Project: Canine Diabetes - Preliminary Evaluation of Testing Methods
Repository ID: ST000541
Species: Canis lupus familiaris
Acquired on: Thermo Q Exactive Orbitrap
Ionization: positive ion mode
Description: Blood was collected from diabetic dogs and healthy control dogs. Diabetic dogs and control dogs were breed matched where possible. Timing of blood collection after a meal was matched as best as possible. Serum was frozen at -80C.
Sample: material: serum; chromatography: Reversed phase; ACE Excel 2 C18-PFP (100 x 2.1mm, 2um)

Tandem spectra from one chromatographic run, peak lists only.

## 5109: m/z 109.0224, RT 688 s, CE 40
87.004 (100), 96.009 (26), 74.998 (16), 86.006 (14), 84.003 (7), 72.937 (6), 77.999 (6), 98.013 (5), 71.940 (4)

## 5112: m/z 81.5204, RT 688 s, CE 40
54.034 (100), 56.965 (21)

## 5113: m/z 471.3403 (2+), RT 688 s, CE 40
89.060 (100), 133.086 (27), 87.044 (14), 101.096 (12), 564.927 (8), 87.080 (7), 96.618 (7), 209.356 (7), 180.708 (6), 152.634 (6), 100.159 (6), 77.569 (6), 71.025 (6)

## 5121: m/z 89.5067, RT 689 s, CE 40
72.081 (100), 72.045 (66), 56.965 (63), 55.054 (22)

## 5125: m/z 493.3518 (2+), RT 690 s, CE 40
89.060 (100), 133.086 (18), 952.421 (13), 338.534 (13), 817.309 (12), 103.076 (12), 181.482 (11), 184.875 (10), 164.787 (10), 75.262 (9)

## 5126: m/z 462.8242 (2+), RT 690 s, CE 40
89.060 (100), 182.924 (20), 651.490 (20), 487.407 (19), 167.965 (18), 173.557 (18), 179.774 (17), 117.459 (16), 240.188 (16), 133.593 (15), 87.503 (15), 100.015 (15)

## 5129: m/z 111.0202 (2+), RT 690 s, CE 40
87.004 (100), 97.010 (91), 88.004 (73), 115.964 (26), 113.963 (25), 96.009 (16), 131.974 (16), 89.002 (15), 98.007 (9), 133.975 (9), 76.515 (8), 116.972 (7), 85.521 (6), 56.965 (5), 87.505 (5), 106.015 (5), 141.207 (4), 97.512 (4), 133.445 (4), 195.752 (4), 55.980 (4)

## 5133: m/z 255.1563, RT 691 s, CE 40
219.397 (100), 126.097 (99), 130.442 (94), 84.697 (92), 89.376 (86), 51.684 (83), 76.496 (81)

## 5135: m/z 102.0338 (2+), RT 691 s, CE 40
60.045 (100), 56.965 (76), 76.515 (35), 67.510 (30), 88.023 (26), 79.018 (25), 59.061 (19), 61.040 (13), 58.505 (8), 61.048 (3), 97.029 (3)

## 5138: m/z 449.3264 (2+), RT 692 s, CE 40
89.060 (100), 133.086 (26), 87.044 (10), 101.096 (10), 377.633 (7), 340.543 (7), 90.986 (7), 276.993 (7), 246.987 (7), 268.607 (7), 161.426 (6)

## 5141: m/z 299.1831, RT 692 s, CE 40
69.480 (100), 184.826 (98), 247.543 (97), 214.718 (95), 61.820 (89), 184.849 (87)

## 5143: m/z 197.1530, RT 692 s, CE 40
74.931 (100), 57.034 (32), 72.937 (21), 144.966 (20), 74.938 (18), 102.948 (16), 53.939 (14), 57.069 (14), 121.904 (14), 78.966 (13), 173.180 (13), 135.011 (12)

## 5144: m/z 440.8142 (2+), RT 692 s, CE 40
89.060 (100), 716.137 (30), 419.693 (30), 162.244 (24), 63.700 (24), 134.854 (22), 105.988 (21)

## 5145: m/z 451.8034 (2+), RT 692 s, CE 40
727.439 (100), 202.236 (86), 252.379 (85), 176.391 (82), 207.763 (82), 115.346 (81), 66.147 (81), 120.080 (80), 441.254 (80), 106.077 (73), 70.583 (67)

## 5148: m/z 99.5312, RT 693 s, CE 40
58.065 (100), 55.055 (68)

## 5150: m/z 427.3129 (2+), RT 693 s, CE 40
89.060 (100), 133.086 (25), 101.096 (12), 87.044 (12), 85.029 (8), 73.028 (7), 83.086 (7), 103.075 (6), 344.821 (6), 175.832 (6), 82.898 (6)

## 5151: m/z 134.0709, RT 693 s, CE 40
99.006 (100), 90.001 (61), 134.071 (43), 100.006 (35), 91.001 (29), 98.007 (26), 119.957 (24), 120.965 (14), 117.960 (13), 89.002 (13), 108.011 (12), 121.957 (5), 94.040 (5), 122.964 (4), 101.010 (3), 52.944 (3)

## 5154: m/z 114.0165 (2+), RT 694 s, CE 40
71.029 (100), 80.034 (38), 82.537 (17), 59.521 (9), 71.530 (7), 68.527 (5), 91.001 (5), 74.060 (4), 99.006 (3), 80.535 (3), 100.024 (3), 50.516 (3), 91.542 (2), 100.006 (2), 90.001 (2)

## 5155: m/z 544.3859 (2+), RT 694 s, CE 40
89.060 (100), 184.073 (39), 133.086 (31), 145.122 (26), 101.096 (13), 125.000 (13), 87.044 (9), 380.347 (8), 898.867 (8), 189.148 (7), 342.363 (7), 117.092 (7), 142.722 (7), 86.726 (7), 212.563 (6), 218.107 (6), 125.781 (6), 90.062 (6)

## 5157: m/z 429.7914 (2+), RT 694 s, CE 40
802.017 (100), 378.782 (93), 216.076 (83), 71.304 (75), 60.416 (75), 231.865 (74)

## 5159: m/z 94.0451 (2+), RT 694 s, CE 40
71.029 (100), 80.034 (56), 59.521 (21), 82.537 (17), 68.527 (16), 71.530 (13), 80.535 (9), 72.028 (7), 100.024 (5), 91.543 (5), 81.033 (3), 50.516 (3), 118.035 (3)

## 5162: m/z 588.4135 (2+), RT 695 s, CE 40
89.060 (100), 177.112 (17), 133.086 (14), 103.075 (13), 87.044 (13), 806.722 (10), 145.123 (9), 865.657 (9), 984.286 (8), 271.881 (8), 278.330 (8), 101.091 (8), 101.059 (8), 183.595 (7), 267.940 (7), 235.902 (7), 146.445 (6)

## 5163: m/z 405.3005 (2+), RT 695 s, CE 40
89.059 (100), 59.049 (78), 57.070 (49), 101.096 (18), 370.906 (10), 133.085 (10), 92.758 (9), 130.478 (9), 89.496 (8), 103.432 (8), 102.238 (8), 106.582 (8), 165.070 (8), 145.123 (8), 140.606 (8), 74.493 (8)

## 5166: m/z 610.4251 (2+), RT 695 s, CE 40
89.060 (100), 87.044 (13), 871.713 (12), 815.198 (11), 646.731 (10), 646.829 (10), 133.085 (10), 159.375 (9), 240.403 (8), 103.075 (8), 87.639 (8)

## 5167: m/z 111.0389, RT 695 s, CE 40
97.010 (100), 87.004 (85), 88.004 (62), 96.009 (21), 98.007 (19), 92.083 (13), 56.965 (9), 106.015 (8), 89.002 (7), 72.937 (7)

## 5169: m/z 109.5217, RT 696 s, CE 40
87.004 (100), 96.009 (23), 74.998 (7), 72.937 (6), 77.999 (5), 86.007 (5), 84.003 (4), 90.948 (4), 71.940 (3)

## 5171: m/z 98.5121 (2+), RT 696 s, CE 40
57.045 (100), 57.053 (33), 72.044 (27), 56.050 (14), 56.965 (12), 116.995 (9), 114.481 (7), 133.959 (7), 67.269 (6), 58.029 (6), 52.026 (6)

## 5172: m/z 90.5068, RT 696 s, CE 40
56.965 (100), 76.516 (36), 74.314 (19), 50.357 (19), 54.692 (19), 50.827 (19)

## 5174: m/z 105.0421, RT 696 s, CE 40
105.045 (100), 64.016 (68), 60.958 (52), 90.020 (27), 58.065 (15), 81.014 (7), 64.955 (7)

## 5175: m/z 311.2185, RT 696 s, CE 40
311.219 (100), 117.269 (3), 248.351 (3), 65.486 (3), 284.358 (3), 77.462 (3), 152.473 (3), 54.702 (3), 63.126 (3), 103.374 (3)

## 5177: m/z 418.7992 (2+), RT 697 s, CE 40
59.049 (100), 89.059 (41), 592.197 (29), 838.058 (29), 787.260 (28), 146.284 (24), 69.432 (22)

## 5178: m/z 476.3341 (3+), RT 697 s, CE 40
1302.669 (100), 1128.062 (95), 587.772 (90), 764.270 (84), 1164.646 (83), 456.281 (83), 168.636 (72), 146.364 (69), 109.970 (65)

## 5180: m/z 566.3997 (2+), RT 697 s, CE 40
89.060 (100), 133.086 (29), 87.044 (24), 101.096 (8), 458.337 (8), 485.263 (8), 1048.735 (8), 551.429 (7), 234.387 (7), 435.105 (6), 149.846 (6), 84.904 (6), 447.113 (6), 137.285 (6), 134.259 (6), 119.897 (6), 337.036 (6), 146.329 (5)

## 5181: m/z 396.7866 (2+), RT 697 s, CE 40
89.060 (100), 59.049 (43), 751.429 (24), 132.094 (23), 212.191 (23), 187.919 (21), 85.562 (20), 199.997 (20)

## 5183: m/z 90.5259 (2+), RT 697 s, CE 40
92.083 (100), 171.334 (40), 95.136 (35), 103.675 (33), 57.739 (33), 162.639 (31)

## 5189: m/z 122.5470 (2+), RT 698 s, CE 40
88.023 (100), 56.965 (82), 79.018 (79), 76.515 (38), 67.510 (37), 58.505 (9), 97.029 (9), 99.531 (8), 70.013 (7), 90.526 (6), 85.521 (4), 88.525 (4), 79.520 (3)

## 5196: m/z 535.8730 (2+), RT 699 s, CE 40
89.060 (100), 1054.006 (12), 87.044 (11), 92.083 (11), 134.114 (10), 99.873 (9), 159.137 (9), 408.161 (9), 145.123 (9)

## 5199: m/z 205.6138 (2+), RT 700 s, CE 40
185.101 (100), 56.965 (58), 194.104 (48), 107.061 (35), 241.137 (29), 215.425 (27), 70.624 (26), 73.637 (26), 133.591 (26), 158.095 (24), 60.384 (24), 51.810 (23)

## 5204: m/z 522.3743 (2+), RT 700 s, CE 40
89.060 (100), 101.096 (23), 133.085 (22), 145.122 (15), 87.044 (14), 73.028 (7), 159.138 (7), 184.072 (7), 203.164 (6), 177.112 (5), 191.127 (4), 668.291 (4), 103.075 (4), 388.685 (4), 87.080 (4), 95.949 (3), 115.075 (3)

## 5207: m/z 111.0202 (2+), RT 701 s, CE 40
97.010 (100), 87.004 (99), 88.004 (97), 115.964 (45), 113.964 (34), 89.002 (28), 133.975 (23), 96.010 (20), 131.975 (12), 98.007 (11), 116.972 (10), 88.506 (9), 117.960 (8), 76.515 (7), 72.937 (7), 87.505 (6), 104.137 (6), 79.739 (5), 96.511 (5), 160.894 (5), 52.895 (5), 150.349 (5), 86.331 (5), 99.513 (5), 130.083 (5)

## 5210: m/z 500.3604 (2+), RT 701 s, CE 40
89.060 (100), 133.086 (25), 101.096 (21), 145.122 (17), 87.044 (14), 189.148 (12), 159.138 (10), 103.076 (6), 177.112 (5), 191.128 (4), 73.029 (4), 83.086 (4), 87.081 (3), 829.812 (3), 304.357 (3), 73.061 (3), 147.101 (3), 115.045 (3), 90.063 (3), 101.064 (3), 117.091 (3), 80.128 (2), 109.076 (2), 99.363 (2), 153.778 (2), 82.070 (2)

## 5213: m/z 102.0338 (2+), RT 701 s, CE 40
60.045 (100), 56.965 (83), 76.515 (41), 88.023 (38), 67.510 (34), 79.018 (19), 59.061 (17), 61.040 (17), 85.521 (9), 58.505 (9)

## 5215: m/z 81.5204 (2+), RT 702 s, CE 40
54.034 (100), 56.965 (27), 124.818 (17), 51.600 (15), 114.513 (15)

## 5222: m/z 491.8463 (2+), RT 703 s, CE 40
89.060 (100), 101.097 (13), 133.086 (12), 892.674 (10), 794.639 (9), 73.065 (9), 101.059 (8), 222.228 (8), 143.028 (7), 93.865 (7), 87.044 (7), 136.497 (7), 71.537 (7)

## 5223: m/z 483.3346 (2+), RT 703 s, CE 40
89.060 (100), 938.650 (22), 943.618 (21), 176.143 (20), 362.096 (19), 752.034 (19), 113.607 (17), 68.263 (15)

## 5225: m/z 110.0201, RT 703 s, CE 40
87.004 (100), 96.009 (28), 97.010 (22), 88.004 (13), 74.998 (8), 72.937 (7), 84.003 (6), 86.006 (5), 71.940 (3), 77.999 (3), 90.948 (2)

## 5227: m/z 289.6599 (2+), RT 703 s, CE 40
124.087 (100), 166.099 (74), 248.875 (65), 198.482 (65), 375.247 (60), 53.612 (59), 131.771 (59), 82.382 (59), 50.267 (58), 69.680 (57), 53.594 (57)

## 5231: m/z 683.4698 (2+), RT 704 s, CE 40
133.085 (100), 756.595 (71), 393.708 (64), 764.109 (61), 695.643 (60), 929.266 (58), 239.741 (54), 156.194 (53), 296.752 (51), 208.027 (50), 112.794 (49)

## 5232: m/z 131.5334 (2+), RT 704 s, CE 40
97.010 (100), 88.004 (62), 98.007 (28), 99.512 (26), 115.964 (18), 133.974 (16), 89.002 (16), 106.015 (12), 87.004 (11), 108.517 (11), 116.972 (8), 100.510 (7), 76.515 (5), 97.511 (5), 135.970 (5), 85.521 (4), 117.959 (4), 78.999 (4), 138.980 (4), 107.012 (3), 109.515 (3), 111.020 (3), 96.009 (3), 88.506 (3), 76.496 (2), 56.965 (2), 118.967 (2), 113.964 (2)

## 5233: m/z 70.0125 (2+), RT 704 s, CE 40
72.347 (100)

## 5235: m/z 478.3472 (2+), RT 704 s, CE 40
89.060 (100), 133.086 (21), 101.096 (21), 145.122 (19), 87.044 (12), 177.112 (10), 103.075 (8), 73.029 (5), 83.086 (5), 131.106 (5), 147.102 (5), 159.137 (4), 863.180 (4), 852.177 (4), 203.164 (4), 115.192 (4), 85.065 (4), 712.617 (3), 117.091 (3), 404.555 (3), 234.363 (3), 73.061 (3), 152.277 (3), 74.900 (3), 79.882 (3)
